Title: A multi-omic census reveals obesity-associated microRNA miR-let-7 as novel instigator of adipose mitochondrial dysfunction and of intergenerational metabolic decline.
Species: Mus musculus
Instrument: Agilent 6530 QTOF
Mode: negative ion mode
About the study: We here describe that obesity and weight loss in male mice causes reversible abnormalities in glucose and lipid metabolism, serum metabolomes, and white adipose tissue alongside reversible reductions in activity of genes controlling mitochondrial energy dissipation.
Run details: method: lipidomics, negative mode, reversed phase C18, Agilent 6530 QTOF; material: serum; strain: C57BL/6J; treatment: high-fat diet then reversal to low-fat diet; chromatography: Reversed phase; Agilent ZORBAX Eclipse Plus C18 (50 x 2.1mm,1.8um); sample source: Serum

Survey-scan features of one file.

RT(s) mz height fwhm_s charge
761 217.122 2.0e3 21 -
761 203.028 1.6e3 4 -
761 421.154 1.1e3 10 -
761 404.992 1.2e3 24 -
761 381.227 1.2e3 10 -
761 977.006 1.1e3 58 -
762 551.216 2.0e3 10 -
762 478.985 1.4e3 7 -
762 650.993 1.3e3 26 -
762 410.312 1.2e3 42 -
762 978.988 1.1e3 6 -
762 283.031 3.3e3 40 -
763 400.146 1.9e3 17 -
763 382.131 1.4e3 7 -
763 711.022 1.3e3 8 -
763 238.999 1.3e3 2 -
763 253.031 2.4e3 31 -
763 311.167 1.6e3 11 -
763 325.182 1.4e3 43 -
763 547.016 1.3e3 22 -
763 769.000 1.3e3 6 -
764 374.991 1.5e3 2 -
764 605.001 1.8e3 64 -
765 100.998 2.1e3 4 -
765 271.086 1.7e3 31 -
765 531.007 1.6e3 5 -
765 793.015 1.2e3 10 -
765 170.009 1.2e3 8 -
765 613.010 2.1e3 106 -
765 341.109 1.9e3 15 -
765 724.996 1.6e3 16 -
765 181.067 1.1e3 6 -
766 159.076 2.6e3 14 -
766 874.022 1.4e3 4 -
766 663.033 1.6e3 14 -
766 270.090 1.4e3 20 -
766 353.208 1.3e3 23 -
767 155.000 2.7e3 11 -
767 233.030 1.4e3 7 -
767 486.988 1.3e3 17 -
767 179.055 1.2e3 3 -
767 337.233 1.2e3 2 -
767 373.203 1.2e3 11 -
767 203.100 1.1e3 8 -
767 739.016 1.1e3 33 -
767 469.201 2.7e3 10 -
767 423.120 1.4e3 11 -
767 150.999 1.3e3 23 -
767 301.007 1.3e3 9 -
767 219.006 1.2e3 10 -
768 947.014 1.1e3 52 -
768 520.906 1.4e3 15 -
769 221.001 1.5e3 29 -
769 376.100 1.3e3 28 -
769 939.004 1.2e3 12 -
769 467.007 1.1e3 55 -
770 195.084 1.2e3 11 -
770 529.007 2.2e3 14 -
770 203.031 1.8e3 35 -
770 482.150 1.1e3 18 -
770 483.135 1.1e3 26 -
771 745.031 1.8e3 29 -
771 560.989 1.5e3 5 -
771 102.933 1.2e3 32 -
771 179.062 1.1e3 2 -
771 100.998 2.1e3 9 -
772 400.144 1.5e3 21 -
772 217.159 1.1e3 3 -
772 212.096 1.1e3 11 -
772 768.999 1.4e3 4 -
772 139.007 1.3e3 18 -
773 238.999 1.3e3 5 -
773 711.017 1.2e3 7 -
773 865.023 1.7e3 73 -
773 581.391 1.2e3 42 -
773 1176.975 1.1e3 5 -
774 335.033 2.8e3 206 -
774 325.180 1.4e3 9 -
774 520.966 2.2e3 66 -
774 225.022 1.8e3 5 -
774 337.229 1.3e3 15 -
775 101.017 1.9e3 9 -
775 531.008 1.5e3 8 -
775 958.979 1.4e3 30 -
775 203.103 1.1e3 3 -
775 478.991 1.4e3 33 -
776 447.020 2.9e3 5 -
776 551.218 2.3e3 8 -
776 174.004 1.1e3 7 -
776 365.028 2.7e3 48 -
776 299.145 1.4e3 7 -
776 520.906 1.3e3 2 -
776 383.010 1.2e3 6 -
777 101.002 2.3e3 5 -
777 609.997 1.2e3 29 -
777 375.177 1.8e3 36 -
778 456.996 2.1e3 36 -
778 146.968 1.7e3 10 -
778 155.029 1.7e3 6 -
778 889.000 1.1e3 29 -
